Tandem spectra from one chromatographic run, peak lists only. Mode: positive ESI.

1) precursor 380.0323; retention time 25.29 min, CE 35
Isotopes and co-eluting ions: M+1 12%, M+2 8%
{"mz": [311.9780], "intensity": [1.00]}

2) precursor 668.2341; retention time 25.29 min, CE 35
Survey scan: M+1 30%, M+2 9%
{"mz": [330.1256,339.1060,382.1241,506.0768,607.4844], "intensity": [1.00,0.05,0.02,0.03,0.01]}

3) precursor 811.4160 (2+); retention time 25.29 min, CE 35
{"mz": [308.1571,364.2939,421.2963,533.4655,538.2803,611.7259,666.1957,666.9097,680.2137,681.0187,682.6512,714.0083,722.8329,723.4970,728.0153,736.7628,737.4756,788.5334,789.3985,793.5864,794.4394,802.1494,994.4841,995.3495,996.5075,1038.1130,1065.4232,1066.4359,1067.4443,1164.4880,1165.5573,1166.5327,1221.4893,1222.4963,1223.4661,1359.6707], "intensity": [0.03,0.01,0.01,0.01,0.02,0.02,0.12,0.05,0.42,0.20,0.01,0.01,0.12,0.04,0.07,1.00,0.28,0.20,0.02,0.09,0.02,0.04,0.03,0.04,0.01,0.01,0.06,0.07,0.02,0.09,0.18,0.05,0.03,0.09,0.02,0.01]}

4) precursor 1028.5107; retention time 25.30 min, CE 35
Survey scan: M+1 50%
{"mz": [295.1502,309.1447,311.3797,327.2079,345.0277,364.4350,381.4524,387.1227,392.2675,399.1441,405.2442,408.1670,410.3731,417.3585,420.4956,435.1888,516.5753,543.6647,549.1294,554.5093,561.2963,567.4733,572.2853,597.1779,674.1299,716.9590,734.4130,741.2651,896.5085,899.9214,924.4135,1010.1497,1011.0984], "intensity": [0.03,0.03,0.08,0.09,0.05,0.02,0.16,0.14,0.49,0.32,0.23,0.07,1.00,0.11,0.03,0.90,0.09,0.06,0.10,0.05,0.04,0.05,0.79,0.03,0.03,0.02,0.03,0.07,0.17,0.08,0.04,0.04,0.05]}

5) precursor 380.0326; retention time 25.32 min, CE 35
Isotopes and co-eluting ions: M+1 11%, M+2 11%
{"mz": [311.9134], "intensity": [1.00]}

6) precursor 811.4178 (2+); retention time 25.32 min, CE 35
{"mz": [308.1598,439.3750,456.3057,538.2671,539.3351,627.3630,657.6387,665.8430,666.4539,671.5731,680.3846,681.8692,722.8024,723.5901,728.0775,736.7771,737.4781,779.9218,788.4810,789.5137,793.6760,794.6592,801.9194,994.4813,995.4819,996.4130,1065.5498,1066.5272,1067.5208,1164.4976,1165.5123,1166.4167,1221.5531,1222.5452,1223.5928,1359.4349], "intensity": [0.03,0.02,0.02,0.02,0.02,0.02,0.01,0.04,0.14,0.02,0.66,0.03,0.12,0.06,0.06,1.00,0.38,0.02,0.26,0.02,0.10,0.02,0.03,0.03,0.05,0.01,0.05,0.08,0.02,0.06,0.19,0.06,0.04,0.08,0.03,0.02]}

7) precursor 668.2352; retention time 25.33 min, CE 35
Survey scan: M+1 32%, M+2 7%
{"mz": [330.1008,339.0365,382.0652,506.1028,607.3804,650.1818], "intensity": [1.00,0.06,0.02,0.04,0.01,0.01]}

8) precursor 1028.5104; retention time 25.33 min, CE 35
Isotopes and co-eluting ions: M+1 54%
{"mz": [294.8878,307.0875,322.2675,324.8090,351.4017,363.3492,381.3454,387.1555,392.3535,399.3757,405.3598,408.5038,410.3704,417.4081,435.1631,516.5607,536.2931,554.5487,565.2841,567.2885,572.3896,582.4206,723.4036,734.4601,760.5453,847.4760,848.3444,866.2664,868.0782,896.6705,956.3005,984.9515,996.5530,1001.1217,1010.6855,1012.3997], "intensity": [0.03,0.10,0.03,0.08,0.08,0.10,0.11,0.03,0.27,0.08,0.03,0.03,1.00,0.10,0.77,0.03,0.02,0.03,0.07,0.02,0.15,0.04,0.11,0.03,0.03,0.07,0.03,0.03,0.02,0.03,0.03,0.03,0.02,0.08,0.07,0.05]}

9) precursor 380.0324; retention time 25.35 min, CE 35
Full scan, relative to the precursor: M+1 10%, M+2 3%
{"mz": [311.9691], "intensity": [1.00]}

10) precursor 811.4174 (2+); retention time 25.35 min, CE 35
{"mz": [308.1974,421.2727,439.1348,456.1667,538.1067,539.3549,666.2248,666.9869,680.2715,680.9865,682.1783,722.9283,723.9603,728.0369,728.9166,736.7865,737.4914,780.2941,788.5883,789.5248,793.1877,794.0894,802.2051,994.3227,995.3729,1065.5400,1066.5453,1067.5988,1164.5804,1165.5563,1166.5933,1167.4036,1221.5068,1222.4641,1223.3859,1359.6090], "intensity": [0.03,0.02,0.01,0.01,0.02,0.02,0.15,0.08,0.58,0.22,0.02,0.16,0.02,0.07,0.02,1.00,0.42,0.02,0.33,0.02,0.04,0.09,0.07,0.02,0.03,0.05,0.10,0.02,0.11,0.21,0.07,0.03,0.04,0.07,0.05,0.02]}

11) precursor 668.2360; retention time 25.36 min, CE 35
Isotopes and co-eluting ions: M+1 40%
{"mz": [330.2036,338.3817,339.0718,382.1055,506.1576,607.2863,650.1915], "intensity": [1.00,0.01,0.05,0.03,0.07,0.01,0.03]}

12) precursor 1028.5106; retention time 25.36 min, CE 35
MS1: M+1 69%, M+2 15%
{"mz": [295.0117,311.6765,315.1869,323.0644,325.1349,329.1619,332.8954,336.3864,348.7254,364.1825,375.1588,381.3460,387.1428,392.1763,399.4376,410.3387,414.4858,417.3629,433.9724,435.1777,439.8299,525.4980,541.9788,561.2571,572.4800,597.0204,688.2609,703.1395,719.6116,734.4430,736.9414,866.3420,891.5419,896.5741,998.1965,1010.0632], "intensity": [0.04,0.04,0.05,0.03,0.04,0.02,0.02,0.03,0.07,0.04,0.03,0.05,0.08,0.43,0.21,1.00,0.02,0.19,0.03,0.63,0.03,0.02,0.08,0.04,0.36,0.02,0.03,0.04,0.04,0.08,0.02,0.04,0.05,0.03,0.03,0.03]}

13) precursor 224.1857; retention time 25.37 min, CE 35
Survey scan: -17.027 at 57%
{"mz": [159.8007,161.0784,183.0423,197.0546,206.0914,207.1519,208.2472], "intensity": [0.01,0.02,0.26,0.01,0.05,1.00,0.16]}

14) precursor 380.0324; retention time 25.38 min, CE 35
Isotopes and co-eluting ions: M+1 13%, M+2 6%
{"mz": [312.0090], "intensity": [1.00]}

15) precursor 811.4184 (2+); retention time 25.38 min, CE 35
{"mz": [308.3008,456.1926,457.2249,538.2975,555.3376,658.2291,666.4152,671.6154,680.2650,680.9954,722.7911,723.4834,727.6830,728.3517,736.7548,737.4672,764.6896,780.6812,788.5696,789.4352,793.6455,794.6460,802.0895,994.4300,995.4089,996.6006,1065.4464,1066.5560,1067.6301,1137.5725,1164.5521,1165.5377,1166.6390,1221.5173,1222.5618,1223.5283], "intensity": [0.02,0.02,0.01,0.03,0.02,0.01,0.20,0.03,0.53,0.19,0.14,0.08,0.02,0.03,1.00,0.38,0.01,0.01,0.24,0.02,0.13,0.03,0.04,0.02,0.03,0.02,0.06,0.09,0.02,0.02,0.09,0.20,0.07,0.05,0.08,0.05]}

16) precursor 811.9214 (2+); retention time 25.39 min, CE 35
{"mz": [308.3405,456.2521,658.0572,665.5572,666.7216,667.5803,680.0139,680.7390,681.4924,682.4337,722.4894,723.2227,723.9650,728.5278,736.7975,737.5651,788.8290,789.4734,794.1906,795.0208,802.2733,802.9471,995.4355,996.4170,1065.6235,1066.5222,1067.5591,1164.5179,1165.5325,1166.5780,1167.5127,1221.5859,1222.4760,1223.5670,1224.7334,1360.5297], "intensity": [0.03,0.02,0.02,0.02,0.14,0.04,0.12,0.45,0.15,0.02,0.02,0.10,0.03,0.07,0.46,1.00,0.24,0.08,0.11,0.03,0.03,0.03,0.04,0.02,0.02,0.06,0.04,0.06,0.12,0.12,0.04,0.02,0.03,0.10,0.02,0.02]}

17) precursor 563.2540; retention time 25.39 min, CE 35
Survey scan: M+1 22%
{"mz": [231.0604,232.1879,256.2371,288.1328,331.0653,359.2112,434.1357,488.2820,533.7768,545.1685,549.3125], "intensity": [0.06,0.06,0.07,1.00,0.01,0.05,0.88,0.06,0.02,0.03,0.01]}

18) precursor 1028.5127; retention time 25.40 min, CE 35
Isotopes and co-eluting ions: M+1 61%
{"mz": [291.2693,293.0547,294.9622,311.0962,313.1271,325.0909,339.2463,345.3510,351.2905,381.2255,390.9435,392.2304,393.9535,399.2783,405.1382,410.4349,417.2906,433.3374,435.2533,443.4839,452.3093,473.4756,525.1646,526.7635,548.8209,554.4338,572.3453,596.2466,668.9777,704.6416,716.8197,734.2876,866.7250,867.4614,896.2379,924.0328], "intensity": [0.03,0.01,0.04,0.03,0.03,0.04,0.05,0.02,0.03,0.08,0.04,0.63,0.01,0.47,0.02,1.00,0.35,0.01,0.91,0.06,0.04,0.04,0.03,0.04,0.02,0.08,0.54,0.04,0.07,0.08,0.04,0.20,0.08,0.06,0.10,0.03]}

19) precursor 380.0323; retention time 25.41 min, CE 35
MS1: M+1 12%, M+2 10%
{"mz": [311.9193], "intensity": [1.00]}

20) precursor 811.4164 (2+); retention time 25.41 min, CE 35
{"mz": [308.2764,439.2698,440.3095,456.1691,538.1724,666.2994,667.1107,671.6887,680.2117,680.9786,714.1505,722.7911,723.6294,728.0875,728.9178,736.8165,737.4661,780.2948,788.5043,789.4927,793.2245,794.0666,801.9499,802.5520,994.4203,995.4949,1065.3844,1066.5559,1067.5662,1164.6616,1165.5679,1166.5261,1221.5774,1222.6624,1223.6866,1359.6615], "intensity": [0.02,0.01,0.01,0.02,0.02,0.11,0.03,0.02,0.47,0.15,0.02,0.11,0.07,0.07,0.01,1.00,0.35,0.02,0.18,0.02,0.05,0.05,0.02,0.02,0.02,0.04,0.05,0.07,0.01,0.08,0.15,0.06,0.03,0.08,0.02,0.02]}

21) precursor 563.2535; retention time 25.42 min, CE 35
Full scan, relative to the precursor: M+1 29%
{"mz": [231.0944,232.1353,256.2628,288.1241,331.1635,359.1476,434.1514,470.4221,488.2248,533.5524,534.4781,545.2558,549.5401], "intensity": [0.07,0.07,0.07,1.00,0.01,0.05,0.87,0.01,0.05,0.02,0.01,0.02,0.01]}

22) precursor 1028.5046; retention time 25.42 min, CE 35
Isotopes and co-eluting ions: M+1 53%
{"mz": [311.0210,315.1296,317.2862,323.1533,339.1429,351.3381,362.8271,381.1228,385.3907,392.1874,399.0049,408.2789,410.3467,416.4068,417.2250,433.0384,434.2876,435.2140,447.2045,459.3426,478.2643,513.2418,536.3503,554.6255,561.3499,566.6212,572.2728,734.1761,734.8140,851.9812,866.6177,896.4448,947.2949,955.6350,1009.9575,1010.6783], "intensity": [0.13,0.02,0.03,0.03,0.03,0.03,0.05,0.05,0.04,0.41,0.05,0.02,1.00,0.08,0.14,0.09,0.06,0.91,0.03,0.04,0.03,0.06,0.03,0.05,0.03,0.20,0.48,0.10,0.02,0.04,0.14,0.15,0.06,0.02,0.09,0.07]}

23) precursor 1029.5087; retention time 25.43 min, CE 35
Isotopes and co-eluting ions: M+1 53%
{"mz": [299.9728,316.2963,345.3445,364.3046,387.2829,388.2717,392.4602,393.4189,399.1826,400.2012,410.2715,411.3084,417.4016,418.3480,435.1443,436.2919,449.0266,456.9889,480.0484,482.4455,543.3762,555.3962,572.5701,573.4768,579.4113,668.3996,705.0391,706.8207,734.2930,735.5092,831.8221,866.3358,867.2000,892.0599,895.2267,1011.2896], "intensity": [0.09,0.18,0.12,0.29,0.04,0.17,0.55,0.24,0.14,0.08,0.70,1.00,0.11,0.27,0.25,0.51,0.08,0.10,0.15,0.13,0.10,0.15,0.11,0.54,0.14,0.09,0.08,0.04,0.06,0.20,0.16,0.08,0.11,0.26,0.10,0.24]}

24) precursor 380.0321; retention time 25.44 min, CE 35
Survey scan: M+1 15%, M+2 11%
{"mz": [311.8959], "intensity": [1.00]}

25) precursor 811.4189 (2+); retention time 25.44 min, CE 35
{"mz": [308.3372,421.3184,439.2534,456.4122,538.2269,626.4169,666.3804,671.4837,680.2481,681.0093,682.3615,722.7806,723.5464,728.0856,728.9759,736.7852,737.4711,764.2785,780.4258,788.5041,789.4648,793.8093,802.0397,994.5480,995.6111,1065.6016,1066.5011,1067.5911,1137.4240,1164.6832,1165.5721,1166.5516,1221.4604,1222.5527,1223.4937,1359.4054], "intensity": [0.03,0.02,0.02,0.02,0.02,0.01,0.16,0.02,0.43,0.17,0.02,0.12,0.05,0.07,0.01,1.00,0.37,0.02,0.02,0.24,0.03,0.11,0.03,0.02,0.03,0.05,0.06,0.02,0.02,0.10,0.17,0.05,0.02,0.09,0.04,0.01]}

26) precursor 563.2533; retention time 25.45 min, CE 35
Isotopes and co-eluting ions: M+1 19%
{"mz": [231.0502,232.1029,256.2281,258.1859,288.1623,331.0317,342.1950,359.1742,434.1150,470.2537,475.7137,488.1458,533.5132,534.2885,545.1566,549.3614], "intensity": [0.07,0.05,0.07,0.02,1.00,0.01,0.01,0.05,0.88,0.01,0.01,0.05,0.02,0.02,0.03,0.01]}

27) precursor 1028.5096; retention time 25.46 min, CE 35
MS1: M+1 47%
{"mz": [295.2897,296.9907,311.2859,315.2043,321.1375,324.9985,329.2214,333.3047,335.1906,351.4066,361.2081,363.3325,399.0356,410.4450,415.2488,416.9316,417.7206,433.1061,435.3509,476.6642,501.1587,524.3510,531.4257,542.7430,567.3232,572.3608,597.5032,734.3161,741.6132,799.6558,853.2484,891.1422,896.2424,1010.1477], "intensity": [0.08,0.03,0.13,0.02,0.02,0.11,0.06,0.05,0.09,0.03,0.07,0.11,0.02,1.00,0.08,0.12,0.07,0.01,0.63,0.03,0.06,0.06,0.02,0.01,0.07,0.41,0.05,0.07,0.05,0.08,0.02,0.09,0.02,0.05]}

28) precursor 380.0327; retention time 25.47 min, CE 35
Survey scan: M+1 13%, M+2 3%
{"mz": [311.8917], "intensity": [1.00]}

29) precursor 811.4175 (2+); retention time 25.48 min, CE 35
{"mz": [308.1656,456.3309,538.3004,555.2499,665.7115,666.5139,671.1778,679.9321,680.5521,681.5123,713.9224,723.0074,727.7393,728.5659,736.9462,737.9417,779.6694,780.4971,788.3365,789.0754,793.7628,802.1548,994.3206,995.4680,1065.3602,1066.4515,1067.4285,1148.3344,1164.5391,1165.5070,1166.4784,1167.5704,1221.6694,1222.6025,1223.6638,1359.3737], "intensity": [0.02,0.02,0.01,0.01,0.03,0.11,0.01,0.11,0.38,0.03,0.01,0.12,0.03,0.03,1.00,0.04,0.01,0.02,0.13,0.08,0.10,0.03,0.01,0.04,0.04,0.06,0.01,0.01,0.08,0.16,0.06,0.01,0.03,0.08,0.02,0.02]}

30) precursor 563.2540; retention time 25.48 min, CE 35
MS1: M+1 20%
{"mz": [231.1461,232.1879,288.0826,331.1030,359.1011,434.1104,470.3656,475.0270,475.7065,488.2214,531.3169,533.6080,534.2971,545.2996,549.3473,550.0898], "intensity": [0.07,0.08,1.00,0.01,0.07,0.91,0.01,0.01,0.02,0.05,0.01,0.06,0.03,0.03,0.03,0.01]}

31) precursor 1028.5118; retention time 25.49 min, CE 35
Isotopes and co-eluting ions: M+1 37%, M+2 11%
{"mz": [324.8712,339.3266,363.0940,369.1692,370.7944,381.2424,387.3177,392.3020,399.4190,405.3405,410.2370,417.2695,423.2482,435.1830,479.8947,495.3792,510.2941,542.4187,549.4171,561.1105,572.4315,579.3735,597.2076,668.2573,734.3225,864.9976,866.5513,896.5192,1009.8613], "intensity": [0.08,0.02,0.20,0.08,0.07,0.11,0.24,0.59,0.22,0.37,1.00,0.58,0.08,0.89,0.05,0.04,0.09,0.06,0.11,0.19,0.57,0.08,0.03,0.02,0.08,0.05,0.22,0.27,0.04]}

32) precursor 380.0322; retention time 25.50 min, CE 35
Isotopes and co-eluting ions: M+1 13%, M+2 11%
{"mz": [311.9847], "intensity": [1.00]}

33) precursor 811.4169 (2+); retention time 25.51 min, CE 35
{"mz": [308.3334,309.1303,407.2763,421.3440,439.1090,666.2861,666.9477,671.4594,680.3839,681.4426,682.7020,722.8738,723.5234,728.1175,728.8935,736.7778,737.4830,764.5547,779.8212,780.5449,788.5010,793.7145,794.6027,802.1752,994.3828,995.4519,1065.4528,1066.4412,1067.5813,1164.4756,1165.4675,1166.5393,1167.5226,1221.5496,1222.5645,1223.6780], "intensity": [0.02,0.02,0.02,0.02,0.02,0.15,0.03,0.02,0.59,0.07,0.02,0.18,0.03,0.05,0.02,1.00,0.35,0.01,0.01,0.02,0.28,0.11,0.03,0.05,0.02,0.05,0.03,0.09,0.03,0.06,0.20,0.07,0.02,0.02,0.07,0.02]}

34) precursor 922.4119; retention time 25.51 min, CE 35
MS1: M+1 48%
{"mz": [351.9775,365.0714,406.9329,455.0378,487.1629,491.2685,630.1429,650.3762,662.5173,678.2251,698.7767,711.3088,712.2718,724.4635,741.3812,759.9590,789.9871,791.2117,793.6277,836.9955,873.2601,886.1774,904.0446,904.6484], "intensity": [0.19,0.07,0.09,0.32,0.12,0.36,0.09,0.22,0.12,0.49,0.10,0.19,0.10,0.17,0.24,0.58,0.56,0.24,0.07,0.12,0.70,0.20,0.29,1.00]}

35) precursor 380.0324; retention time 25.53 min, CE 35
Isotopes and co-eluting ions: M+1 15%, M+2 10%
{"mz": [311.9372], "intensity": [1.00]}

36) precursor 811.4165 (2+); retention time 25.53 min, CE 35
{"mz": [290.2103,308.2758,309.2631,538.3004,609.1764,666.1766,666.9780,671.6714,680.2894,680.9719,681.7095,682.8314,722.7929,723.5351,728.0573,729.0009,736.7579,737.4912,788.5518,793.6500,794.5689,802.1671,994.3833,995.4760,1065.5308,1066.5640,1067.5720,1164.6619,1165.5771,1166.6143,1167.6056,1182.6320,1221.4943,1222.3977,1223.4465,1359.8960], "intensity": [0.01,0.03,0.02,0.02,0.01,0.18,0.05,0.02,0.48,0.17,0.01,0.02,0.10,0.06,0.07,0.02,1.00,0.36,0.18,0.08,0.05,0.09,0.02,0.04,0.03,0.09,0.02,0.08,0.17,0.06,0.02,0.01,0.03,0.08,0.02,0.02]}

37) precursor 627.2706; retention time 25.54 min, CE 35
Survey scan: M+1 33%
{"mz": [195.1794,254.3005,275.2374,314.1317,364.2702,374.3145,380.9305,383.1411,409.4241,413.4561,414.3015,415.3380,418.1807,419.3752,436.2679,448.1235,451.3121,463.9951,465.2017,481.3003,488.1910,510.4005,523.3754,532.4476,545.1026,552.5305,560.1957,569.2755,583.1511,584.2220,595.2104,597.8141,603.9847,608.3143,609.3033,610.4427], "intensity": [0.07,0.04,0.04,0.70,0.05,0.04,0.04,0.12,0.04,0.22,0.33,0.20,0.05,0.04,0.13,0.36,0.10,0.05,0.11,0.10,0.04,0.05,0.03,0.05,0.04,0.04,0.04,0.05,0.05,0.03,0.12,0.04,0.05,0.41,1.00,0.10]}

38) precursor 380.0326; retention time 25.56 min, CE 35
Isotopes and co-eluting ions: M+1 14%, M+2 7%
{"mz": [311.9443], "intensity": [1.00]}

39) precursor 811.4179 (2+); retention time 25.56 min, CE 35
{"mz": [308.1712,439.4185,456.2193,658.1205,665.7419,666.4536,667.4719,671.3463,680.3539,681.4335,722.9952,727.8450,728.6441,736.4290,737.0330,737.8762,764.4945,780.4622,788.2856,788.9491,793.6290,794.4249,801.9492,802.6477,994.5867,995.4864,1065.4766,1066.4829,1067.4966,1137.4487,1164.4242,1165.4890,1166.5114,1221.4828,1222.5551,1223.5586], "intensity": [0.02,0.01,0.01,0.01,0.04,0.12,0.02,0.02,0.63,0.03,0.18,0.04,0.02,0.24,1.00,0.04,0.02,0.02,0.18,0.06,0.09,0.02,0.03,0.02,0.03,0.04,0.04,0.08,0.02,0.01,0.08,0.17,0.05,0.03,0.08,0.03]}

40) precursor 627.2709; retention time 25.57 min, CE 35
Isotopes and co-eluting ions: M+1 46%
{"mz": [239.2032,280.2524,291.7827,309.7402,314.1920,332.7150,355.1006,380.8892,383.3520,388.3026,396.2381,397.1851,413.2114,414.3748,415.2039,430.8925,445.2830,448.0089,451.2074,462.0919,472.2590,473.3409,474.0998,480.2784,481.1202,498.5311,502.9046,509.5352,547.9153,548.7408,552.8261,577.1688,595.3017,608.4528,609.3099,610.3519], "intensity": [0.04,0.03,0.04,0.04,0.48,0.03,0.04,0.04,0.05,0.04,0.06,0.06,0.08,0.21,0.20,0.04,0.06,0.15,0.04,0.05,0.05,0.07,0.09,0.08,0.06,0.04,0.05,0.03,0.07,0.04,0.05,0.03,0.15,0.18,1.00,0.13]}

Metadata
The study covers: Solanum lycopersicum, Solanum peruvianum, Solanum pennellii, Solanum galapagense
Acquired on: LTQ-FT (Thermo Fisher Scientific)
This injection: organism: Solanum peruvianum; cultivar: LA3858; tissue: fruit
Project: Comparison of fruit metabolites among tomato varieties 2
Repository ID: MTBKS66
